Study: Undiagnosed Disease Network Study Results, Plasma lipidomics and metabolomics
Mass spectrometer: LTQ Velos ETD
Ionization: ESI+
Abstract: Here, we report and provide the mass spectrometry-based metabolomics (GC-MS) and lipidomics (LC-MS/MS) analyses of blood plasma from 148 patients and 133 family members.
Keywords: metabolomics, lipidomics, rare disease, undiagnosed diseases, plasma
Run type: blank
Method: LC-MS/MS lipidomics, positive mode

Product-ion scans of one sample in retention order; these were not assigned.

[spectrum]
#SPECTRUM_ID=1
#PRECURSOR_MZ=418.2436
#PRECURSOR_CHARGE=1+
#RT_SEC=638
# m/z (Th)	int
95.086	400
109.101	576
115.073	384
123.080	999
135.116	559
149.023	561
163.148	387
201.085	328
235.099	458
271.888	361
276.285	370
277.036	388
342.397	364
359.183	429
371.430	293
384.034	345
401.309	768

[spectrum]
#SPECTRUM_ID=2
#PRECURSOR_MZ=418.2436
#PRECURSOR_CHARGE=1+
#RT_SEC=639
# m/z (Th)	int
123.150	69
137.076	47
275.240	82
305.304	72
319.194	78
321.321	44
331.319	100
345.271	67
359.175	204
361.209	122
363.224	220
373.378	89
375.295	64
377.265	46
383.360	95
384.313	102
401.221	999
402.142	348

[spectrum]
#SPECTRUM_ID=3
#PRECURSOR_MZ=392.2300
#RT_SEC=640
# m/z (Th)	int
97.070	186
99.053	272
113.052	279
149.063	318
150.078	195
157.147	181
167.080	116
195.213	96
262.178	106
279.268	156
280.163	268
332.239	113
341.376	111
356.240	101
357.223	345
373.294	202
374.299	999
375.188	926

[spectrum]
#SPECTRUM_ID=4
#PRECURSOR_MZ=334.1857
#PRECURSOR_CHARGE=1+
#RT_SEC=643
# m/z (Th)	int
97.082	179
99.102	112
101.113	204
109.141	166
113.109	191
115.147	212
141.079	124
157.204	145
167.123	142
169.047	196
171.142	329
215.210	98
257.149	77
274.236	131
299.235	109
315.668	126
316.310	778
317.234	999

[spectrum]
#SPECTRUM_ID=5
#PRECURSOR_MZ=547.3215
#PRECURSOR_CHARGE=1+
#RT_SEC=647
# m/z (Th)	int
309.279	60
333.005	60
357.164	84
415.172	53
417.311	222
459.341	134
470.045	83
473.218	87
485.464	53
487.191	279
489.258	185
501.429	63
511.245	98
512.253	113
528.534	247
529.431	999
530.305	588
538.489	115

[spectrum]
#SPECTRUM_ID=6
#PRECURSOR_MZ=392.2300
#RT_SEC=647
# m/z (Th)	int
97.064	678
99.044	714
101.059	352
111.044	225
111.081	279
113.059	551
115.038	165
115.075	546
123.080	238
126.001	151
127.076	219
131.071	218
149.023	999
150.027	447
169.086	172
172.812	154
263.214	160
374.297	174

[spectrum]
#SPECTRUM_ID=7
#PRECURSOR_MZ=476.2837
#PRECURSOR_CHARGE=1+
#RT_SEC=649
# m/z (Th)	int
247.174	44
255.048	47
305.227	41
333.218	41
346.334	40
347.248	65
363.215	52
377.253	63
389.290	89
415.339	53
417.211	190
419.315	103
421.156	49
431.442	85
433.370	66
441.315	133
459.348	999
460.272	530

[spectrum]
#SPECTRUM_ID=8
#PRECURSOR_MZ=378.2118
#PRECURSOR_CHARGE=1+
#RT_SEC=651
# m/z (Th)	int
97.080	388
99.029	652
101.129	247
109.089	231
111.103	154
113.052	396
115.073	568
123.062	204
125.082	186
141.068	247
157.156	317
195.119	181
248.180	340
318.183	289
343.213	295
359.416	228
360.271	966
361.262	999

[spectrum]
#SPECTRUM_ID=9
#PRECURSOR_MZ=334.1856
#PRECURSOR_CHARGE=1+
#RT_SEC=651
# m/z (Th)	int
97.095	235
99.058	150
101.046	308
109.116	159
111.003	142
115.138	202
123.151	134
141.095	124
149.128	93
157.172	134
167.133	95
169.146	257
171.145	259
214.951	198
274.240	145
299.136	214
316.269	550
317.267	999

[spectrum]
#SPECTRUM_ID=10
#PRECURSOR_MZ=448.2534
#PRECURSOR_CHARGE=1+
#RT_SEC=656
# m/z (Th)	int
97.066	169
99.075	243
113.016	158
115.056	182
123.055	208
141.108	340
157.095	154
169.081	291
289.102	136
290.165	192
318.196	442
371.325	141
388.090	165
403.231	236
413.263	344
429.424	224
430.467	690
431.275	999

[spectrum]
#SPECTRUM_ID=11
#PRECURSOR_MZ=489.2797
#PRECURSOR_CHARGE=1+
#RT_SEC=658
# m/z (Th)	int
123.147	75
285.099	61
317.207	82
319.223	55
359.246	168
377.166	154
401.260	113
427.383	62
429.287	168
431.130	120
443.325	83
445.420	106
453.385	167
454.209	106
470.369	60
471.346	999
472.267	501
480.906	669

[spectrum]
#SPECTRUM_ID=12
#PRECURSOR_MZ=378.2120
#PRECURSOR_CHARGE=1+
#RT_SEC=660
# m/z (Th)	int
97.090	345
99.062	738
111.111	205
113.058	385
115.074	443
123.065	261
141.093	234
142.134	131
156.992	455
195.239	129
248.041	248
318.157	208
332.158	125
342.260	196
343.214	161
359.351	227
360.300	931
361.140	999

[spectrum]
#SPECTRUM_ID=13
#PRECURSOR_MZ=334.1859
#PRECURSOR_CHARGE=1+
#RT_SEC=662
# m/z (Th)	int
97.027	243
101.108	258
111.056	83
113.073	171
115.117	119
123.124	137
131.012	82
157.140	95
167.164	96
169.197	153
171.084	256
183.129	89
215.141	150
274.135	144
276.193	87
299.235	168
316.207	488
317.181	999

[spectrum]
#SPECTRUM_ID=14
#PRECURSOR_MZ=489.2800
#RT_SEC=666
# m/z (Th)	int
181.152	68
317.099	101
335.181	64
341.325	65
359.281	87
377.108	217
389.201	67
401.292	172
427.459	67
429.304	172
431.199	210
443.293	65
453.396	103
454.376	111
470.449	115
471.349	999
472.245	534
480.865	679

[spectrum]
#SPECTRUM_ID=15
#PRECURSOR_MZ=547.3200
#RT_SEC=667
# m/z (Th)	int
291.325	55
361.232	60
415.262	73
417.116	287
433.378	58
459.342	106
471.422	57
473.347	60
485.422	75
487.247	259
489.247	189
503.341	125
511.347	102
512.335	162
515.180	64
528.727	183
529.458	999
530.402	532

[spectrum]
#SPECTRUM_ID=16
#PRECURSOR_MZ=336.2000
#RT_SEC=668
# m/z (Th)	int
115.101	216
123.147	100
164.117	64
194.178	41
196.243	39
206.202	43
249.216	58
262.239	38
274.221	63
276.191	187
290.331	38
291.345	42
292.356	75
300.323	69
301.215	87
308.182	51
318.208	999
319.183	246

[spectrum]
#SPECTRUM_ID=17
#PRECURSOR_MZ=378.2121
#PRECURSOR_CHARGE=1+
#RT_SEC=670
# m/z (Th)	int
97.130	404
99.101	605
101.130	188
109.131	153
111.092	337
123.147	309
125.085	150
137.120	163
139.159	194
141.036	363
142.084	188
157.143	396
248.159	379
318.244	225
320.294	144
343.248	311
360.349	999
361.213	747

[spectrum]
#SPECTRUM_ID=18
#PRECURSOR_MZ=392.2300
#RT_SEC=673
# m/z (Th)	int
97.065	134
99.044	87
108.976	46
111.080	49
113.060	106
149.023	999
150.027	509
167.034	113
192.863	38
281.927	54

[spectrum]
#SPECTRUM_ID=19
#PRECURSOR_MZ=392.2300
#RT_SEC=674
# m/z (Th)	int
99.132	180
113.131	356
114.152	196
115.104	80
149.032	999
150.119	473
157.081	136
167.053	134
260.957	115
262.133	202
278.266	107
279.119	453
280.236	874
315.200	86
332.012	120
357.236	260
374.256	549
375.211	677

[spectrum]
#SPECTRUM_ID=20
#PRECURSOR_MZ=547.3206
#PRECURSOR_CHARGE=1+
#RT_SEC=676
# m/z (Th)	int
343.191	69
345.333	63
361.182	67
403.287	76
417.184	340
447.423	74
459.363	118
471.390	68
485.413	62
487.294	176
489.425	141
503.378	114
511.448	106
512.421	128
528.711	269
529.419	999
530.332	579
538.444	151

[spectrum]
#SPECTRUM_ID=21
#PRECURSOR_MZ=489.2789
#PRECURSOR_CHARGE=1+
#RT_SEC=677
# m/z (Th)	int
317.138	297
335.163	146
359.236	152
375.215	71
377.120	403
389.143	55
401.327	78
415.115	69
429.265	129
431.357	101
443.363	84
445.332	56
453.299	116
454.351	80
471.237	999
472.316	363
480.767	468
481.446	65

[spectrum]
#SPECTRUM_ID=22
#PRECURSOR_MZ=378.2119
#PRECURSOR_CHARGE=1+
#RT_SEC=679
# m/z (Th)	int
97.092	254
99.112	486
101.107	182
113.098	276
115.044	340
123.134	159
125.113	135
139.083	106
141.066	221
157.002	324
231.021	100
248.221	249
290.091	102
315.080	127
318.004	200
343.233	193
360.342	999
361.249	447

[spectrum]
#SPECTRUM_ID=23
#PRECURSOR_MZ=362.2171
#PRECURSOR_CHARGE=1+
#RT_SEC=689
# m/z (Th)	int
95.128	56
97.051	133
99.013	203
101.095	109
113.040	220
115.120	139
123.023	71
131.098	67
157.127	154
214.929	54
232.170	62
285.153	72
299.067	61
302.153	79
316.202	53
327.162	116
344.327	397
345.147	999

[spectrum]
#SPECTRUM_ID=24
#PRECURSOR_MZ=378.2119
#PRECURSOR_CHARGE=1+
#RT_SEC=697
# m/z (Th)	int
95.122	196
97.062	361
99.025	589
101.083	299
111.148	207
113.124	220
115.067	371
123.108	221
141.128	303
142.125	175
157.073	350
231.203	133
248.238	203
318.225	218
332.284	116
359.241	164
360.280	864
361.136	999

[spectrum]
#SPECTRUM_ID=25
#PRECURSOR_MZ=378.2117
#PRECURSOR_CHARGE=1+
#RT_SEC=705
# m/z (Th)	int
97.080	294
99.091	386
111.131	205
113.050	215
115.101	188
137.182	132
141.112	162
155.183	111
157.025	294
171.087	130
248.194	199
304.253	95
318.324	158
332.331	110
343.197	104
360.295	524
361.222	738
378.213	999

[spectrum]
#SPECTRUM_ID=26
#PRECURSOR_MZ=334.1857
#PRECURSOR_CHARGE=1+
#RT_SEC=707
# m/z (Th)	int
97.069	231
99.123	205
101.133	224
109.084	243
111.135	186
113.148	275
115.156	244
123.155	167
149.134	152
157.115	198
167.157	107
169.145	192
171.027	268
215.175	160
271.280	131
274.237	136
316.189	762
317.227	999

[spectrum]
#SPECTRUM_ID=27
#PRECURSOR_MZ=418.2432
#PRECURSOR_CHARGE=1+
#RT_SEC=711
# m/z (Th)	int
95.085	544
109.101	547
116.979	392
123.080	999
123.117	615
123.131	337
137.096	474
141.024	384
149.021	366
173.110	385
208.194	333
319.198	337
401.254	423
401.292	334

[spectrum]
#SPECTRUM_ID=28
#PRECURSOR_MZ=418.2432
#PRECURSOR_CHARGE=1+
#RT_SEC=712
# m/z (Th)	int
123.086	93
127.166	70
265.063	54
275.208	74
293.254	56
319.292	50
331.282	146
345.245	74
359.171	142
361.214	138
363.282	209
373.300	140
375.326	58
383.305	153
384.254	87
400.718	146
401.329	999
402.208	305

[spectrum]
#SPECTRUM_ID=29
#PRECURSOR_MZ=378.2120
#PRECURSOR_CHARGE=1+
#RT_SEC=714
# m/z (Th)	int
97.090	537
99.050	450
111.100	332
113.137	310
115.066	418
137.071	124
141.168	312
155.151	127
157.024	456
159.194	121
248.128	415
289.310	136
315.249	130
318.200	242
343.217	230
359.357	277
360.367	999
361.232	771

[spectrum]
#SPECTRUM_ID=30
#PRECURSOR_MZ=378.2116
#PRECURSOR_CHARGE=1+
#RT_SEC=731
# m/z (Th)	int
97.101	299
99.004	586
101.044	161
109.145	97
111.147	244
113.032	311
115.128	279
123.130	239
137.063	82
141.159	193
157.054	326
195.217	112
248.147	271
318.260	111
343.277	101
359.246	121
360.339	999
361.189	596

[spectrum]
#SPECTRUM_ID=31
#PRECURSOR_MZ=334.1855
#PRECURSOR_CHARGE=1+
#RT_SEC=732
# m/z (Th)	int
97.077	284
99.132	86
101.087	233
109.147	220
113.062	245
115.081	332
123.076	93
149.168	120
157.059	197
167.037	146
169.134	251
171.096	207
215.094	112
271.145	105
274.181	167
299.046	110
316.146	641
317.238	999

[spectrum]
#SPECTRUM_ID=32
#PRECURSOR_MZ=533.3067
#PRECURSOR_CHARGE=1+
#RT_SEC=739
# m/z (Th)	int
195.052	68
343.082	77
403.352	197
429.004	101
445.313	97
457.343	59
459.298	73
472.651	60
473.406	264
475.405	259
487.454	96
489.096	89
497.478	86
498.341	99
515.287	999
516.347	384
524.764	476
525.429	69

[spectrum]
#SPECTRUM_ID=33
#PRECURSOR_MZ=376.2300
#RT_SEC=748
# m/z (Th)	int
97.064	137
99.047	382
109.125	49
111.072	60
113.074	80
123.071	88
125.016	43
127.077	43
157.068	461
169.170	110
299.248	62
313.168	42
316.200	100
331.384	79
341.130	391
357.385	90
358.332	297
359.182	999

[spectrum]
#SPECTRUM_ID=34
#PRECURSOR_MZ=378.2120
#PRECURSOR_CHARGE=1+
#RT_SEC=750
# m/z (Th)	int
97.084	408
99.051	769
101.054	296
111.015	371
113.056	460
115.140	351
123.109	352
137.084	183
141.114	291
157.056	383
159.103	166
248.242	356
290.308	252
318.197	322
343.237	211
359.277	279
360.252	999
361.214	940

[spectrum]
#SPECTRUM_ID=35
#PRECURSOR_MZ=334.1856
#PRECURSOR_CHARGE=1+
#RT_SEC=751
# m/z (Th)	int
97.053	392
101.113	278
109.123	147
111.123	129
113.095	237
115.120	119
141.142	150
149.143	122
157.136	159
167.155	170
169.110	198
171.195	314
204.169	99
215.214	199
274.243	251
299.185	243
316.317	578
317.203	999

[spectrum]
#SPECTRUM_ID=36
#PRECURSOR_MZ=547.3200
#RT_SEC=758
# m/z (Th)	int
177.151	72
343.193	59
401.261	58
417.282	182
431.195	65
433.398	78
459.384	146
471.271	69
487.412	190
489.416	120
501.415	114
503.196	93
511.339	121
512.375	178
528.734	269
529.497	999
530.373	613
538.445	63

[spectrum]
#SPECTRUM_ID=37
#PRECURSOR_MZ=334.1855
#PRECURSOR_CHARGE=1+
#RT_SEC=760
# m/z (Th)	int
97.117	341
99.117	216
109.043	169
113.128	247
115.059	256
123.074	131
157.007	213
167.152	107
169.080	258
171.115	228
187.120	120
204.179	147
274.233	218
288.134	122
292.353	99
298.156	100
299.193	178
317.163	999

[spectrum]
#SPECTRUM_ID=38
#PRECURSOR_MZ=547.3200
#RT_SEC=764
# m/z (Th)	int
305.053	64
327.235	67
343.183	84
375.154	68
401.157	70
417.305	321
459.373	183
473.353	83
487.242	314
489.387	148
501.274	101
503.254	81
511.474	133
512.414	143
528.603	292
529.441	999
530.352	770
538.659	203

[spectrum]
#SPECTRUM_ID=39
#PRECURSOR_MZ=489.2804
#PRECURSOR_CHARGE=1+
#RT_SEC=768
# m/z (Th)	int
317.199	321
335.269	100
359.273	115
377.071	419
389.416	95
401.198	187
415.274	161
429.265	170
431.372	111
433.304	107
445.172	100
447.385	71
453.474	121
454.307	118
470.460	123
471.390	999
472.422	495
480.878	894

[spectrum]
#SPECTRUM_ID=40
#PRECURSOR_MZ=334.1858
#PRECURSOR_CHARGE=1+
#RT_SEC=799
# m/z (Th)	int
99.102	155
101.126	189
109.148	135
111.147	108
113.155	169
115.083	200
131.130	98
149.145	155
157.162	97
167.146	180
169.092	211
171.188	238
204.228	106
215.185	210
274.132	89
299.160	126
316.221	524
317.173	999

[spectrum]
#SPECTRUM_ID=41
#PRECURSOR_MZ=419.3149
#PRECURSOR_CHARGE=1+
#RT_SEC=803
# m/z (Th)	int
113.120	40
127.058	903
141.147	72
149.071	78
261.104	123
275.167	999
279.278	49
289.211	85
293.193	333
307.215	38
331.301	34
359.327	76
363.315	62
373.308	43
375.391	40
400.749	54
401.382	401
402.377	106

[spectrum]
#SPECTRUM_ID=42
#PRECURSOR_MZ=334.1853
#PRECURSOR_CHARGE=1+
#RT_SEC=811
# m/z (Th)	int
97.134	283
115.121	206
141.063	89
149.057	142
157.164	176
167.216	110
169.206	209
171.207	195
204.127	98
215.200	210
243.082	92
257.180	87
271.203	82
274.279	113
299.236	133
306.313	98
316.333	573
317.245	999

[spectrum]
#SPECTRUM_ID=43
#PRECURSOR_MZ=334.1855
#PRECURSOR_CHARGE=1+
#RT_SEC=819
# m/z (Th)	int
99.132	236
101.080	400
109.149	166
113.121	415
123.150	237
155.141	139
157.124	438
167.109	141
169.167	352
171.077	306
204.069	143
215.275	276
248.043	114
274.174	235
298.291	186
299.212	251
316.288	999
317.227	996

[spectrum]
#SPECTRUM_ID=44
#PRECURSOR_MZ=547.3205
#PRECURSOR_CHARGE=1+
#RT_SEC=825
# m/z (Th)	int
341.236	61
417.278	273
433.209	81
447.384	63
459.410	168
473.321	70
485.459	78
487.258	245
489.251	202
503.240	106
511.381	84
512.400	115
528.710	221
529.466	999
530.380	547
532.412	58
538.305	90
539.133	88

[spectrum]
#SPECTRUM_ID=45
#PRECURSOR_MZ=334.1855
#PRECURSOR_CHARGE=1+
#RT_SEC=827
# m/z (Th)	int
97.070	296
99.099	332
101.097	413
111.101	221
113.120	138
115.060	280
123.057	182
141.086	144
149.114	219
155.126	120
157.055	278
169.111	258
171.121	435
215.153	310
276.288	103
299.217	169
316.263	629
317.136	999

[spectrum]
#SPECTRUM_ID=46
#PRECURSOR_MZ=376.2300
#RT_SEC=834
# m/z (Th)	int
99.072	365
109.064	74
111.138	67
113.097	118
115.113	61
123.155	79
139.097	51
141.109	60
155.135	50
157.059	573
169.060	95
171.183	81
299.257	54
316.231	117
331.261	49
340.370	68
341.291	434
359.212	999

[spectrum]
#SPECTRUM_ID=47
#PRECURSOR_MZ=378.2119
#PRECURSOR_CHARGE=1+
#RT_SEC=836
# m/z (Th)	int
97.058	290
99.097	417
101.056	214
110.962	237
113.046	319
115.058	241
123.067	287
137.103	134
141.115	204
142.069	136
155.142	165
157.061	375
231.236	139
248.173	265
317.682	161
343.192	186
360.184	999
361.203	758

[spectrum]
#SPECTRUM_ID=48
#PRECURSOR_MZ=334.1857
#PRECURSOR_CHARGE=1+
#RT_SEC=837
# m/z (Th)	int
97.087	215
99.078	149
101.094	357
109.096	187
113.088	202
115.093	145
123.106	106
125.051	91
149.100	143
157.101	198
167.055	126
169.155	223
171.107	158
204.168	92
215.172	134
316.205	715
317.190	758
334.189	999

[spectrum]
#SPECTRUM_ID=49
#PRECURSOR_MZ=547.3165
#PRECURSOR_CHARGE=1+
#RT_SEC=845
# m/z (Th)	int
211.219	60
305.206	72
359.159	60
401.090	78
417.353	211
433.235	63
453.245	61
459.291	116
470.533	64
471.349	55
487.235	197
489.229	179
502.920	66
511.214	91
512.253	113
528.495	193
529.463	999
530.466	490

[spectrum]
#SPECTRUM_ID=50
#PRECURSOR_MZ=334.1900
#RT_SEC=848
# m/z (Th)	int
97.097	215
99.103	232
109.140	196
113.045	262
115.056	303
141.137	100
149.111	120
157.063	221
167.171	128
169.183	266
171.120	160
183.181	81
187.189	88
215.188	264
274.246	130
299.230	109
316.284	717
317.160	999

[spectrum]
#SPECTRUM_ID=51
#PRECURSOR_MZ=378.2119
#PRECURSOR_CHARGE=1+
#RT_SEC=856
# m/z (Th)	int
97.068	412
99.053	515
101.109	216
111.146	231
113.085	423
115.100	404
123.161	304
137.174	123
141.162	205
142.116	98
157.112	393
248.177	317
290.270	149
318.235	249
342.285	107
343.180	189
360.354	999
361.201	701

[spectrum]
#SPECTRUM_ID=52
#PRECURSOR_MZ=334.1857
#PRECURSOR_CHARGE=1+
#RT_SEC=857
# m/z (Th)	int
97.065	287
99.059	177
101.118	242
109.132	230
111.041	204
113.073	205
115.101	287
123.042	140
157.136	198
167.160	218
169.074	332
171.066	303
215.147	193
274.149	248
299.166	167
306.281	172
316.260	787
317.143	999

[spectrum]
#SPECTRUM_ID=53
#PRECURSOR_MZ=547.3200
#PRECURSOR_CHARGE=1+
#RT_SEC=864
# m/z (Th)	int
305.149	52
311.191	49
357.277	55
417.164	247
429.238	56
435.355	57
459.277	79
473.280	49
487.274	198
489.284	179
501.514	49
503.466	78
511.569	73
512.433	73
528.746	205
529.455	999
530.349	581
538.629	136

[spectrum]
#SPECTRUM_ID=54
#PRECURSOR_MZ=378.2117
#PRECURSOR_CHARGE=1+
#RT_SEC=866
# m/z (Th)	int
97.078	521
99.040	624
101.140	235
111.076	307
113.060	314
115.151	426
123.124	296
137.101	158
141.094	389
157.133	285
171.160	173
248.129	344
318.175	268
342.180	155
343.219	284
359.335	247
360.235	999
361.161	741

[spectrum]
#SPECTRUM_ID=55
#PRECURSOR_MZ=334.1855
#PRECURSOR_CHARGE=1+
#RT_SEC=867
# m/z (Th)	int
97.113	201
99.119	186
101.126	247
111.128	96
113.122	141
115.018	204
123.107	171
141.097	111
157.126	146
167.106	150
169.193	227
171.073	347
215.051	131
257.210	117
274.170	210
298.873	162
316.139	710
317.238	999

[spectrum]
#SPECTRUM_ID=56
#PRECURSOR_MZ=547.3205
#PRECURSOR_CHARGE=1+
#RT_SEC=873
# m/z (Th)	int
309.352	68
343.244	75
359.275	72
389.259	82
405.442	92
415.337	79
417.294	274
453.170	65
459.291	84
475.484	69
487.317	218
489.420	199
501.351	84
511.454	83
512.360	180
528.536	245
529.489	999
530.438	621

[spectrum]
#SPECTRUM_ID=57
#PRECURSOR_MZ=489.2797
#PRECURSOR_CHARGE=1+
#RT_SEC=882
# m/z (Th)	int
123.073	56
285.171	76
317.094	202
327.291	152
328.248	123
335.108	56
359.254	100
377.174	265
401.275	78
429.248	193
431.295	178
443.319	85
445.378	67
453.336	114
454.341	72
471.279	999
472.269	531
480.820	665

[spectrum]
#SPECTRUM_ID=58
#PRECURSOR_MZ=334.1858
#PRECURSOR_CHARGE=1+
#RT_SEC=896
# m/z (Th)	int
97.035	363
99.049	151
101.025	441
113.135	259
115.100	241
131.161	136
157.140	211
167.143	177
169.087	371
171.075	332
215.084	143
271.243	122
274.194	184
276.188	180
298.217	155
299.175	174
316.204	927
317.178	999

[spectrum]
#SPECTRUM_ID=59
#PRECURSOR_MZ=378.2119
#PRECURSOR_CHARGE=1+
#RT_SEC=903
# m/z (Th)	int
99.078	524
101.050	336
111.083	251
113.118	314
115.142	408
123.146	407
141.037	232
142.123	202
157.126	382
171.083	142
231.152	132
248.168	383
318.073	284
334.390	124
342.397	133
343.220	227
360.257	999
361.287	703

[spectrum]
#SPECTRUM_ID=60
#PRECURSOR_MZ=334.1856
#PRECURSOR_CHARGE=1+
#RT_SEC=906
# m/z (Th)	int
97.129	352
100.982	268
109.065	227
113.107	232
123.151	112
131.166	106
149.157	187
155.173	142
157.192	195
167.172	113
169.112	197
171.206	193
215.215	99
274.245	99
299.204	218
306.238	145
316.319	882
317.171	999

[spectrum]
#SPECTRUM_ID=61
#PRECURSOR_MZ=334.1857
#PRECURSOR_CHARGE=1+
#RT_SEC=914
# m/z (Th)	int
97.036	313
99.062	340
101.112	288
109.060	214
113.119	194
115.032	295
149.105	172
157.092	180
167.068	130
169.216	295
171.109	363
204.164	98
215.157	182
257.233	99
274.158	126
299.250	196
316.149	666
317.119	999

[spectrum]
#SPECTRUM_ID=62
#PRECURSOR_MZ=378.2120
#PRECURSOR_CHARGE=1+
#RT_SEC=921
# m/z (Th)	int
95.090	116
99.110	430
101.079	193
111.054	245
113.059	352
115.104	323
123.152	222
141.071	254
157.011	311
195.107	87
231.129	104
248.214	232
315.220	99
318.229	194
342.938	294
359.407	182
360.260	999
361.205	551

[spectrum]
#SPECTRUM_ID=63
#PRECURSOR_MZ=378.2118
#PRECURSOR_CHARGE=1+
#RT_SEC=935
# m/z (Th)	int
95.126	213
97.132	416
99.075	600
101.135	167
111.043	195
113.021	326
115.120	348
123.065	268
141.096	257
142.091	214
157.067	369
159.081	130
248.136	357
290.242	172
318.219	288
343.217	251
360.276	999
361.194	750

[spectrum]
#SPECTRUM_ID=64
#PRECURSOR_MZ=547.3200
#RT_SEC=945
# m/z (Th)	int
345.127	97
346.161	97
347.258	88
417.240	270
431.354	73
433.409	84
447.207	74
459.415	135
473.329	85
487.285	228
489.239	212
503.241	131
511.580	104
512.314	83
528.659	239
529.446	999
530.362	553
538.457	82

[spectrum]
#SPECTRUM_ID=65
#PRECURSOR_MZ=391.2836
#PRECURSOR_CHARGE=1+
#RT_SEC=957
# m/z (Th)	int
97.046	73
99.061	85
113.056	240
149.024	591
150.005	259
157.134	110
167.067	117
168.026	60
261.036	59
262.141	139
279.154	293
280.157	510
341.175	53
357.288	95
374.302	310
375.193	324
384.314	58
391.279	999

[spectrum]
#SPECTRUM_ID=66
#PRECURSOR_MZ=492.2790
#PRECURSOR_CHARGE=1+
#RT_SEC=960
# m/z (Th)	int
111.113	57
113.096	49
123.153	95
157.098	70
270.298	55
362.164	155
415.246	53
417.277	49
432.356	204
434.435	100
446.738	133
447.405	999
456.360	53
457.303	104
473.474	248
474.461	622
475.290	351
483.898	111

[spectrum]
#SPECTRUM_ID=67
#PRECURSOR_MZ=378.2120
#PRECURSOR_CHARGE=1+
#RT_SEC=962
# m/z (Th)	int
97.039	254
99.057	504
101.053	135
111.106	196
113.020	253
115.116	427
122.942	223
137.121	132
141.056	242
155.150	177
157.062	415
248.078	398
290.274	162
318.166	220
342.364	148
343.224	198
360.281	999
361.204	679

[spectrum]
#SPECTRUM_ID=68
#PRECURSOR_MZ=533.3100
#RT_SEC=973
# m/z (Th)	int
343.256	87
401.363	89
403.204	241
415.220	79
417.304	81
433.298	77
445.345	128
473.416	265
474.991	274
487.470	79
489.358	108
497.434	129
498.312	189
514.737	258
515.482	999
516.370	374
522.099	146
524.936	580

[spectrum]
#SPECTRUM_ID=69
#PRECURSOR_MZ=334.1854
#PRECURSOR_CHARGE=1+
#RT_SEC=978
# m/z (Th)	int
99.127	221
101.135	391
109.053	224
111.082	239
113.053	246
115.153	246
123.141	154
131.039	151
149.127	147
157.018	206
167.168	209
171.159	367
215.156	316
271.213	141
274.167	279
299.220	237
316.205	999
317.157	993

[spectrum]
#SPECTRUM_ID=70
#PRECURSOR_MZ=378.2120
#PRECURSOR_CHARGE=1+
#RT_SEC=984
# m/z (Th)	int
99.107	622
101.079	172
109.114	160
111.062	293
113.140	355
115.010	506
123.124	223
141.132	209
142.138	135
157.060	321
248.203	507
318.147	264
334.235	156
342.267	138
343.242	196
359.260	171
360.328	999
361.288	864

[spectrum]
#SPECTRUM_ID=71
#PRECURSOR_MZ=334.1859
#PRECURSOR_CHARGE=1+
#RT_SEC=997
# m/z (Th)	int
95.051	105
99.128	201
101.068	241
111.085	127
113.136	217
115.114	242
123.156	76
139.166	98
149.122	136
157.094	152
167.167	93
169.151	160
171.184	309
215.210	212
220.188	78
274.204	177
316.244	638
317.142	999

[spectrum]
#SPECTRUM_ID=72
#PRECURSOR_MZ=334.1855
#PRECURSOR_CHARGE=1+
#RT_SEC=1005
# m/z (Th)	int
109.100	207
115.130	334
123.030	146
127.116	143
139.124	116
149.161	257
157.142	176
167.060	156
169.114	333
171.077	387
215.232	194
227.201	88
271.196	84
274.285	219
289.212	96
299.188	183
316.188	999
317.228	944

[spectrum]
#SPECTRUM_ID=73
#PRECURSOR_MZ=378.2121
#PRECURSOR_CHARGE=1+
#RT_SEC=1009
# m/z (Th)	int
85.053	100
97.119	373
101.069	206
111.140	202
113.078	375
115.119	296
123.128	275
137.167	106
139.133	137
141.185	180
157.112	395
248.215	304
318.268	254
320.381	148
343.119	167
359.340	274
360.433	999
361.226	656

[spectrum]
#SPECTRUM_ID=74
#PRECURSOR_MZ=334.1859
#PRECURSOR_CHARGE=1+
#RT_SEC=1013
# m/z (Th)	int
97.059	340
99.135	237
109.139	127
111.100	178
113.043	167
115.090	195
123.078	255
131.119	120
149.054	150
157.033	159
167.055	125
171.163	145
183.161	105
215.204	152
274.164	258
299.200	282
316.258	777
317.247	999
